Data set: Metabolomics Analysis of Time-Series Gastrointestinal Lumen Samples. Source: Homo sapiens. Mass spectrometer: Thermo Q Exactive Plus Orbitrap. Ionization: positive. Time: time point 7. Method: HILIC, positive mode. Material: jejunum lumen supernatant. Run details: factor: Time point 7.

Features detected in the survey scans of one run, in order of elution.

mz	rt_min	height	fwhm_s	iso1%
252.1578	1.47	7.1e5	2	-
184.1701	1.47	2.9e5	2	-
401.1604	1.47	2.4e5	2	-
257.2228	1.48	3.3e5	2	-
137.0713	1.48	2.0e5	7	-
84.0810	1.49	2.4e5	4	-
322.1438	1.50	1.4e6	3	13
254.0099	1.50	1.0e6	3	-
266.0812	1.50	2.2e6	2	12
383.0916	1.50	2.0e6	2	-
217.1076	1.50	1.2e6	2	-
169.0975	1.50	1.1e6	2	-
400.1181	1.50	9.1e5	2	-
252.1449	1.50	7.3e5	2	-
235.1180	1.50	7.3e5	2	-
762.6771	1.50	7.0e5	2	143
62.2622	1.50	6.5e5	2	-
151.0629	1.50	6.0e5	2	-
497.1018	1.50	5.4e5	2	-
280.1763	1.50	4.6e5	2	-
62.2633	1.50	4.4e5	2	-
108.0448	1.50	4.2e5	2	-
514.1281	1.50	3.9e5	2	-
303.1348	1.50	3.5e5	2	-
638.1522	1.50	3.5e5	2	60
109.0524	1.50	3.3e5	2	-
250.0389	1.50	3.0e5	2	-
173.0813	1.50	2.5e5	2	-
319.1295	1.50	2.0e5	1	-
273.0547	1.51	1.3e6	2	-
170.1543	1.51	5.3e5	1	-
92.0371	1.51	3.4e5	8	-
301.1191	1.51	3.4e5	2	-
180.1387	1.51	3.2e5	2	-
391.1873	1.51	2.8e5	1	-
593.3350	1.52	4.3e5	2	34
195.1135	1.52	2.8e5	2	-
202.1442	1.53	2.3e6	2	-
425.3381	1.53	1.4e6	1	-
439.3538	1.53	8.1e5	1	-
